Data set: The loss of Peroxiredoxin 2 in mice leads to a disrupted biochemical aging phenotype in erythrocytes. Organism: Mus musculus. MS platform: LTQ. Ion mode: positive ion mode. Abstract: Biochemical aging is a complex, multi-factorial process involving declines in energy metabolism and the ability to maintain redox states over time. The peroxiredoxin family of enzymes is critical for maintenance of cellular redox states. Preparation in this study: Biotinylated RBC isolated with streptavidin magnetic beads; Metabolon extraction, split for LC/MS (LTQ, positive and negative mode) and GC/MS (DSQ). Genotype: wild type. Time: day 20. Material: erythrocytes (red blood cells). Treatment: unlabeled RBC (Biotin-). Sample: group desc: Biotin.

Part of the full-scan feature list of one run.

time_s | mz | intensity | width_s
349 | 868.6 | 9.8e4 | 3
349 | 812.4 | 2.1e5 | 5
349 | 826.2 | 1.4e5 | 2
349 | 740.3 | 4.4e5 | 4
350 | 811.4 | 9.0e4 | 2
351 | 370.1 | 3.8e5 | 2
351 | 411.1 | 1.2e5 | 4
351 | 130.2 | 1.1e5 | 14
351 | 160.9 | 1.2e5 | 15
352 | 181.0 | 1.2e5 | 10
352 | 830.5 | 3.6e5 | 2
352 | 102.2 | 3.5e5 | 14
352 | 454.0 | 1.3e5 | 5
352 | 662.9 | 1.1e5 | 3
352 | 834.5 | 1.0e5 | 3
352 | 844.6 | 9.3e4 | 2
353 | 426.1 | 1.3e5 | 2
353 | 808.5 | 2.6e5 | 4
353 | 498.2 | 2.2e5 | 3
353 | 801.6 | 1.3e5 | 4
354 | 391.0 | 2.9e6 | 2
354 | 803.0 | 1.0e6 | 2
354 | 450.0 | 8.2e5 | 2
354 | 413.3 | 6.0e5 | 2
354 | 407.5 | 4.5e5 | 3
354 | 795.8 | 2.6e5 | 2
354 | 406.6 | 2.1e5 | 3
354 | 449.3 | 1.8e5 | 2
354 | 807.0 | 1.5e5 | 2
354 | 800.7 | 1.5e5 | 2
354 | 422.1 | 9.6e4 | 2
354 | 796.7 | 4.7e5 | 2
354 | 823.7 | 1.9e5 | 2
354 | 822.6 | 1.9e5 | 2
354 | 826.5 | 1.6e5 | 2
354 | 406.4 | 1.3e5 | 3
354 | 820.6 | 1.2e5 | 3
354 | 811.8 | 1.2e5 | 2
354 | 825.6 | 1.0e5 | 6
354 | 817.9 | 1.0e5 | 3
355 | 797.6 | 1.2e6 | 3
356 | 766.3 | 6.9e5 | 5
358 | 780.5 | 3.4e5 | 5
358 | 180.5 | 8.9e4 | 3
359 | 338.4 | 9.2e4 | 2
359 | 417.4 | 1.1e6 | 5
359 | 826.5 | 6.4e5 | 3
360 | 758.5 | 2.0e6 | 5
360 | 787.5 | 6.1e5 | 3
360 | 453.3 | 4.1e5 | 4
360 | 801.7 | 3.3e5 | 3
360 | 815.5 | 2.7e5 | 3
360 | 825.7 | 1.7e5 | 3
360 | 838.5 | 1.5e5 | 4
360 | 701.4 | 1.2e5 | 2
360 | 716.3 | 9.7e4 | 3
360 | 411.3 | 3.6e6 | 4
360 | 454.0 | 1.4e6 | 4
360 | 802.5 | 5.3e5 | 3
360 | 409.3 | 3.9e5 | 4
360 | 799.3 | 1.5e5 | 2
360 | 620.4 | 1.0e5 | 2
361 | 805.3 | 4.4e7 | 3
361 | 395.1 | 3.5e7 | 3
361 | 411.7 | 3.3e6 | 5
361 | 810.2 | 2.9e6 | 3
361 | 808.6 | 1.0e6 | 4
361 | 803.0 | 1.0e6 | 3
361 | 623.5 | 1.4e5 | 2
361 | 807.0 | 1.1e7 | 3
361 | 811.1 | 1.1e7 | 3
361 | 808.9 | 6.1e5 | 4
361 | 826.7 | 2.9e5 | 5
361 | 834.4 | 1.8e5 | 2
361 | 816.5 | 1.3e5 | 3
361 | 410.4 | 1.2e6 | 5
361 | 784.5 | 5.9e5 | 3
361 | 788.5 | 3.4e5 | 4
361 | 748.4 | 3.3e5 | 2
361 | 762.5 | 1.8e5 | 3
361 | 426.1 | 1.3e5 | 9
361 | 838.0 | 9.5e4 | 4
362 | 418.4 | 2.8e5 | 5
362 | 408.5 | 2.5e5 | 4
362 | 761.5 | 9.9e4 | 7
362 | 792.5 | 9.3e4 | 5
363 | 512.3 | 1.1e5 | 2
363 | 829.9 | 9.9e4 | 3
363 | 160.9 | 1.6e5 | 7
364 | 742.4 | 1.6e5 | 4
365 | 355.2 | 1.8e5 | 16
366 | 198.8 | 3.1e5 | 19
366 | 391.1 | 1.6e5 | 16
366 | 206.0 | 1.1e5 | 6
366 | 359.3 | 2.4e5 | 15
366 | 176.0 | 1.2e5 | 8
366 | 409.1 | 7.8e5 | 2
366 | 810.9 | 3.1e5 | 3
366 | 826.6 | 2.3e5 | 2
366 | 819.5 | 2.2e5 | 4
366 | 208.7 | 1.6e5 | 14
366 | 824.9 | 1.5e5 | 2
366 | 425.5 | 1.5e5 | 4
366 | 431.3 | 1.2e5 | 2
367 | 206.7 | 2.6e5 | 11
367 | 174.3 | 1.2e5 | 3
368 | 172.9 | 8.2e5 | 14
368 | 738.3 | 9.0e4 | 3
368 | 204.7 | 4.4e5 | 9
368 | 177.0 | 3.5e5 | 14
368 | 787.9 | 1.3e5 | 3
368 | 826.1 | 1.2e5 | 2
368 | 207.9 | 1.1e5 | 13
369 | 174.9 | 4.9e5 | 7
370 | 484.0 | 2.3e5 | 2
370 | 804.6 | 1.4e5 | 5
370 | 302.6 | 1.0e5 | 9
370 | 148.9 | 7.2e5 | 8
370 | 788.5 | 5.1e5 | 6
370 | 412.7 | 1.5e5 | 4
370 | 174.2 | 9.2e4 | 14
371 | 410.7 | 1.5e5 | 6
371 | 180.7 | 1.4e6 | 8
371 | 413.7 | 9.9e4 | 6
372 | 810.6 | 1.5e5 | 5
372 | 808.5 | 1.1e5 | 4
372 | 827.8 | 1.6e5 | 3
372 | 824.3 | 1.3e5 | 2
372 | 786.5 | 1.1e5 | 5
372 | 411.2 | 2.3e5 | 2
372 | 412.2 | 2.1e5 | 6
373 | 784.5 | 2.1e5 | 5
373 | 666.2 | 1.5e5 | 2
374 | 194.8 | 3.9e5 | 8
374 | 785.5 | 2.6e5 | 5
374 | 422.4 | 9.1e4 | 6
374 | 164.2 | 8.8e4 | 5
374 | 200.9 | 1.5e5 | 18
374 | 423.1 | 3.7e5 | 4
374 | 856.9 | 1.2e5 | 3
375 | 435.7 | 2.7e5 | 3
375 | 829.4 | 2.6e5 | 6
375 | 857.6 | 1.6e5 | 2
375 | 830.4 | 1.3e5 | 7
375 | 419.0 | 1.3e6 | 4
375 | 853.2 | 3.9e5 | 2
375 | 434.5 | 1.8e5 | 4
376 | 811.5 | 5.1e5 | 2
376 | 180.2 | 3.0e5 | 6
376 | 828.8 | 2.4e5 | 3
376 | 826.7 | 2.2e5 | 2
376 | 810.5 | 1.7e5 | 3
376 | 825.7 | 1.7e5 | 3
376 | 433.4 | 1.2e5 | 7
376 | 835.0 | 1.1e5 | 8
376 | 824.7 | 1.1e5 | 2
376 | 836.1 | 1.0e5 | 3
376 | 431.3 | 9.6e4 | 2
376 | 853.7 | 2.9e5 | 3
376 | 435.2 | 2.7e5 | 2
376 | 425.3 | 1.4e5 | 4
376 | 441.4 | 9.5e4 | 4
376 | 155.1 | 9.0e4 | 11
376 | 196.8 | 2.3e5 | 17
376 | 186.9 | 1.4e5 | 6
376 | 764.4 | 1.3e5 | 2
376 | 612.2 | 1.2e5 | 3
376 | 163.0 | 9.0e4 | 10
377 | 164.9 | 4.9e5 | 6
377 | 194.2 | 1.4e5 | 3
377 | 101.2 | 1.2e5 | 16
378 | 102.2 | 4.0e5 | 28
378 | 167.0 | 1.6e5 | 45
379 | 411.0 | 1.5e5 | 3
379 | 198.1 | 1.6e5 | 13
379 | 324.3 | 1.4e5 | 21
380 | 336.8 | 1.0e5 | 5
380 | 172.1 | 9.3e4 | 6
380 | 410.4 | 1.1e5 | 7
381 | 195.2 | 2.0e5 | 4
382 | 168.1 | 1.0e5 | 41
383 | 104.2 | 1.6e5 | 2
383 | 411.6 | 1.0e5 | 7
384 | 195.8 | 1.2e6 | 14
384 | 164.0 | 2.4e5 | 19
385 | 151.1 | 2.8e5 | 17
385 | 135.1 | 2.1e5 | 11
385 | 278.4 | 9.4e4 | 3
385 | 185.1 | 9.4e4 | 18
385 | 127.2 | 3.4e5 | 2
385 | 169.1 | 1.8e5 | 17
385 | 140.2 | 1.1e5 | 2
385 | 182.0 | 1.1e5 | 40
385 | 152.1 | 1.0e5 | 25
385 | 150.1 | 1.0e5 | 30
385 | 129.2 | 9.8e4 | 2
385 | 279.1 | 9.3e4 | 16
386 | 195.2 | 1.8e5 | 2
388 | 209.8 | 1.6e5 | 26
416 | 394.5 | 1.0e5 | 9
